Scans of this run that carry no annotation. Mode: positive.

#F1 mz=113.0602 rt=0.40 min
Ion m/z      abundance
67.0549      36
68.0501      40
69.0342      43
69.0706      63
70.9424      59
71.9408      31
72.9377      999
79.0549      63
88.0048      102
89.0024      90
90.9481      155
96.0811      34
111.0557     36
113.0599     64

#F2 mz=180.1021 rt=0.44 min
Ion m/z      abundance
56.9429      256
72.9377      362
74.9533      38
88.9324      45
89.9402      37
90.9481      60
97.9691      224
111.9685     62
113.9639     999
130.9665     65
131.9743     64
141.9586     412
159.9690     103

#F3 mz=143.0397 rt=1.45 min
Ion m/z      abundance
56.9429      748
72.9377      504
74.9534      95
84.9602      274
90.9481      137
97.9691      123
98.0605      46
98.0968      53
113.9639     999
116.9730     56
118.9429     70
122.0194     88
130.9665     52
131.9744     86

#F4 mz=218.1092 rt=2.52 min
Ion m/z      abundance
127.0502     37
202.0776     133
203.0853     486
204.0887     80
215.0854     30
216.0911     30
218.1084     999

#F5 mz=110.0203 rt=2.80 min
Ion m/z      abundance
77.9993      290
78.9995      158
86.0068      41
87.0045      601
88.0047      999
89.0024      191
97.0099      184

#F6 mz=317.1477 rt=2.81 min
Ion m/z      abundance
184.1122     37
185.1155     76
212.1070     53
213.1102     119
214.1134     32
268.0965     159
269.0998     999
270.1023     412
271.1049     39
287.1103     82
288.1127     34

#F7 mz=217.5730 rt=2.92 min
Ion m/z      abundance
56.9655      82
57.0707      32
133.9306     75
135.9266     60
151.9402     34
162.0913     999
163.0950     97
172.1119     96
188.1066     77
189.1147     149
190.0865     168
190.1226     293
191.1260     43
200.1068     56

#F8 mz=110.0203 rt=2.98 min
Ion m/z      abundance
77.9993      283
78.9995      215
86.0069      45
87.0044      452
88.0047      999
89.0023      148
97.0099      229

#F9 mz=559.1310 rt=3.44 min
Ion m/z      abundance
51.9725      24
55.9170      25
57.0707      56
59.0607      33
73.0478      41
114.8407     23
133.0861     33
210.9680     37
266.9307     31
373.0992     32
559.1308     999

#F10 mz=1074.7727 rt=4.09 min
Ion m/z      abundance
95.0860      15
429.7997     15
503.9303     17
663.5009     16
675.5989     16
702.1737     16
1074.7694    999

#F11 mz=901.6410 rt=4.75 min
Ion m/z      abundance
71.0982      23
80.9485      18
200.1722     19
228.0457     19
311.2957     24
540.2593     18
901.6384     999

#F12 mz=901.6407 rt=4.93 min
Ion m/z      abundance
69.0705      19
174.2058     12
345.0315     15
655.3953     14
901.6395     999

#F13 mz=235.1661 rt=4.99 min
Ion m/z      abundance
56.0502      465
70.0657      412
95.0608      414
97.0764      543
109.0764     490
110.0716     690
111.0919     565
112.0873     486
122.0713     610
124.0871     774
136.0867     461
149.0818     414
151.0970     461
235.1689     999

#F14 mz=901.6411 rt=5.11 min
Ion m/z      abundance
81.0705      16
311.2954     22
418.4004     16
683.1719     17
901.6393     999

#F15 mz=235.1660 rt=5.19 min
Ion m/z      abundance
56.0503      383
57.0706      414
95.0606      309
97.0765      310
109.0763     408
110.0716     509
111.0918     383
112.0872     470
122.0715     434
124.0871     460
136.0869     361
149.0820     360
151.0974     356
235.1686     999

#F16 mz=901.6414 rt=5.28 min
Ion m/z      abundance
81.0703      15
463.4392     18
710.9354     16
901.6398     999

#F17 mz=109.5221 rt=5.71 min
Ion m/z      abundance
77.9993      129
78.9994      168
87.0044      186
88.0046      999
97.0099      135

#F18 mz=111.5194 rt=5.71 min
Ion m/z      abundance
77.9993      90
78.9995      178
79.9972      88
87.0046      146
88.0047      999
89.0024      351
90.0014      70
97.0098      205
98.0075      82

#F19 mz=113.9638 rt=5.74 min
Ion m/z      abundance
72.9378      58
79.9972      138
80.9961      31
89.0024      999
90.0009      168
98.0076      154
112.0182     86

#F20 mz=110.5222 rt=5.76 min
Ion m/z      abundance
77.9993      254
78.9994      179
79.9971      66
87.0045      575
88.0047      999
89.0024      380
97.0099      140

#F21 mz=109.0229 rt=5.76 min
Ion m/z      abundance
77.9992      600
78.9993      123
87.0045      999
88.0046      597
97.0101      145

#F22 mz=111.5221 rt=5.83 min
Ion m/z      abundance
72.9376      31
77.9993      579
78.9995      195
79.9972      51
87.0045      999
88.0047      999
89.0024      332
97.0098      145
98.0076      61

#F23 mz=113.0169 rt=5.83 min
Ion m/z      abundance
72.9377      130
78.9995      123
79.9972      165
88.0046      997
89.0023      999
90.0009      156
97.0097      219
98.0076      176
111.0202     38

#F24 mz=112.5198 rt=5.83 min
Ion m/z      abundance
72.9377      56
78.9996      170
79.9971      77
88.0046      999
89.0023      369
90.0010      56
97.0100      208
98.0076      122

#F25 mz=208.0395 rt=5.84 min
Ion m/z      abundance
84.9602      999
102.9705     46
115.9642     553
116.9726     78
117.9597     210
125.9862     293
133.9749     35
143.9968     69
156.9906     47
165.9909     81
167.0126     31
184.0014     44

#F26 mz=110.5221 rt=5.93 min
Ion m/z      abundance
72.9378      34
77.0016      37
77.9993      563
78.9995      40
86.0068      37
87.0045      999
88.0046      271
89.0023      95
96.0096      43
97.0101      39

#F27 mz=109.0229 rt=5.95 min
Ion m/z      abundance
77.9993      599
86.0068      53
87.0045      999
88.0046      66
96.0095      38

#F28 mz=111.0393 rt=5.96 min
Ion m/z      abundance
72.9377      33
77.9993      556
78.9994      38
86.0068      31
87.0045      999
88.0046      248
89.0023      84
96.0097      37
97.0098      39
98.0076      30

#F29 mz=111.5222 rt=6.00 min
Ion m/z      abundance
72.9376      47
77.9993      579
78.9995      50
87.0045      999
88.0047      302
89.0024      123
96.0095      50
97.0098      62
98.0077      44

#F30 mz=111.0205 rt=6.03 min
Ion m/z      abundance
77.9993      578
78.9994      51
86.0069      34
87.0045      999
88.0046      305
89.0023      94
96.0098      54
97.0098      50

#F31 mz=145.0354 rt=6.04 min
Ion m/z      abundance
60.9872      61
62.9297      350
64.9279      127
84.9602      92
103.9558     170
104.0089     69
105.9539     49
118.0651     53
121.9663     999
122.0193     629
123.9644     334
124.0150     53
140.0298     49
145.0352     88

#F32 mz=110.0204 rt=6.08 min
Ion m/z      abundance
72.9378      31
77.9993      605
78.9995      42
86.0068      66
87.0045      999
88.0046      280
89.0025      49
90.9481      31
96.0096      37
97.0100      47

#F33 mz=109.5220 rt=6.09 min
Ion m/z      abundance
77.0016      42
77.9993      544
78.9993      51
86.0068      63
87.0045      999
88.0046      234
96.0097      41
97.0099      50

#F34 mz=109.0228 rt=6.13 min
Ion m/z      abundance
72.9376      31
77.9993      585
86.0068      61
87.0045      999
88.0046      77
96.0097      41

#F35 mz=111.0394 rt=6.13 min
Ion m/z      abundance
72.9376      37
77.9993      534
86.0067      30
87.0045      999
88.0047      231
89.0024      75
96.0097      48
97.0100      46

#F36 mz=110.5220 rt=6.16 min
Ion m/z      abundance
72.9376      35
77.9993      542
78.9993      33
86.0068      52
87.0044      999
88.0046      175
89.0024      56
96.0096      46
97.0098      45

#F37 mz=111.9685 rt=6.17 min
Ion m/z      abundance
72.9377      230
77.9993      606
78.9996      103
87.0045      999
88.0046      423
89.0022      150
90.9482      60
96.0096      38
97.0099      60

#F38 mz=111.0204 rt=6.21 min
Ion m/z      abundance
72.9376      30
77.9993      546
78.9992      42
87.0045      999
88.0046      169
89.0023      64
96.0096      41

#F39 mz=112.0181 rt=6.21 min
Ion m/z      abundance
70.9425      31
72.9377      222
77.9993      484
78.9994      72
87.0045      999
88.0046      343
89.0023      107
90.0013      31
90.9480      59
96.0096      40
97.0098      53

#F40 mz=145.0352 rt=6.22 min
Ion m/z      abundance
60.9872      113
62.9298      379
64.9279      130
78.9976      50
84.9602      125
103.9559     209
104.0089     126
105.9539     76
118.0650     61
121.9663     999
122.0194     861
123.9644     295
124.0150     52
145.0351     69

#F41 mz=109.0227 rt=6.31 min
Ion m/z      abundance
72.9375      33
77.9993      508
86.0069      57
87.0045      999
88.0044      43
96.0097      42

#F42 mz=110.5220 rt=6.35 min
Ion m/z      abundance
77.0018      34
77.9993      455
86.0068      39
87.0045      999
88.0047      181
89.0025      70
96.0095      36
97.0098      40

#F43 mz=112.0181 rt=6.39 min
Ion m/z      abundance
70.9425      75
72.9377      473
77.9993      475
78.9994      62
87.0045      999
88.0047      537
89.0025      215
90.9480      98
96.0097      60
97.0099      110

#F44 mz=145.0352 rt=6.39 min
Ion m/z      abundance
60.9872      84
62.9297      334
64.9279      109
84.9602      186
103.9559     186
104.0090     91
105.9542     49
116.9718     49
118.0654     50
121.9663     999
122.0193     754
123.9644     337
124.0149     46
145.0354     52

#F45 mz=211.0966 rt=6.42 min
Ion m/z      abundance
57.0706      593
67.0549      617
72.9377      673
81.0704      946
88.0762      721
95.0861      819
105.0338     831
107.0858     568
113.9640     999
147.9688     711
149.0597     713
186.9651     635
187.9166     847
209.1533     600

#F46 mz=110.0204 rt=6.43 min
Ion m/z      abundance
72.9376      37
77.9994      573
78.9996      32
86.0069      62
87.0045      999
88.0046      182
89.0025      38
96.0098      35
97.0101      35

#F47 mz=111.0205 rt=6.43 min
Ion m/z      abundance
70.9423      34
72.9375      32
77.9993      565
78.9995      44
87.0045      999
88.0047      229
89.0024      89
96.0097      56
97.0099      45

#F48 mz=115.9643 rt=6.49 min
Ion m/z      abundance
69.0705      44
70.0657      30
72.9377      999
73.9381      58
74.9382      64
79.0547      41
90.9481      178
113.9639     140
114.0915     368

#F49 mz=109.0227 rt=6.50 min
Ion m/z      abundance
72.9376      36
77.9993      564
86.0068      60
87.0045      999
88.0046      42
96.0098      44

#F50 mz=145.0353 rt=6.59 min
Ion m/z      abundance
56.9430      50
60.9871      61
62.9297      360
64.9279      117
84.9601      374
103.9559     200
104.0089     65
113.9638     52
116.9721     104
118.0653     70
118.9674     61
121.9663     999
122.0194     607
123.9645     313

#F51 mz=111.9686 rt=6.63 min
Ion m/z      abundance
70.9424      98
71.9408      52
72.9377      999
77.9993      261
78.9994      35
87.0045      512
88.0047      212
89.0024      88
90.9481      145
97.0099      56

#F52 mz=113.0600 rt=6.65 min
Ion m/z      abundance
70.9424      68
72.9377      999
88.0046      44
89.0025      42
90.9482      143

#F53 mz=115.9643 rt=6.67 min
Ion m/z      abundance
69.0705      35
72.9377      999
73.9382      56
74.9383      84
90.9482      162
113.9639     127
114.0916     251

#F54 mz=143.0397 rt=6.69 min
Ion m/z      abundance
55.9351      44
56.9430      781
72.9377      502
74.9534      91
84.9601      53
88.9324      40
90.9481      111
97.9691      165
113.9639     999
118.9428     66
121.9662     56
122.0193     38
130.9664     52
131.9745     86

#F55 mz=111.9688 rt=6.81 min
Ion m/z      abundance
69.0342      35
70.9425      130
71.9409      52
72.9378      999
77.9993      106
87.0046      233
88.0048      243
89.0024      74
90.9482      134
97.0099      43

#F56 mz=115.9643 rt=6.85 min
Ion m/z      abundance
69.0706      49
70.0657      31
72.9378      999
73.9382      64
74.9383      97
79.0549      34
90.9482      184
113.9639     130
114.0916     287

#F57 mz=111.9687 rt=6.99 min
Ion m/z      abundance
69.0341      41
70.9425      117
71.9409      44
72.9377      999
77.9993      83
78.9995      31
87.0046      211
88.0047      173
89.0024      69
90.9481      152
97.0097      34
110.0602     30

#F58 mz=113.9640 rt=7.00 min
Ion m/z      abundance
69.0706      30
72.9377      999
90.9481      149
113.9639     142

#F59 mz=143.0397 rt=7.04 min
Ion m/z      abundance
55.9351      44
56.9429      749
72.9377      479
74.9533      87
84.9602      65
88.9325      55
89.9403      35
90.9481      120
97.9691      143
113.9638     999
116.9724     36
118.9426     71
130.9664     55
131.9744     63

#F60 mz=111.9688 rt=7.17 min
Ion m/z      abundance
67.0548      35
69.0341      84
70.9424      155
71.9409      70
72.9377      999
77.9994      97
78.9996      36
83.0610      34
87.0045      230
88.0047      258
89.0025      88
90.9481      131
97.0098      55
110.0601     35

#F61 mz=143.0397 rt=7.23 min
Ion m/z      abundance
55.9352      39
56.9430      813
72.9377      502
74.9534      86
84.9602      93
88.9324      47
90.9481      131
97.9692      145
113.9639     999
116.9725     35
118.9427     79
122.0193     50
130.9665     57
131.9744     70

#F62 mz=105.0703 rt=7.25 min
Ion m/z      abundance
53.0394      37
58.0659      999
59.0692      41
60.0452      52
79.0548      43
86.0605      48
95.0496      37
97.0079      32
105.0699     47

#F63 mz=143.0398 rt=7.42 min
Ion m/z      abundance
55.9351      33
56.9430      706
72.9377      463
74.9534      84
84.9603      117
88.9325      40
90.9482      134
97.9692      132
113.9639     999
118.9428     69
122.0194     81
130.9666     51
131.9745     78

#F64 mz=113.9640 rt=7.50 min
Ion m/z      abundance
69.0342      51
69.0705      75
72.9377      999
79.0548      48
90.9482      154
96.0812      37
113.9640     145

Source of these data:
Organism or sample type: Mus musculus
Mass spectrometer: Q Exactive
Method: C8 column, positive mode, Q Exactive
Run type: standard
Dataset: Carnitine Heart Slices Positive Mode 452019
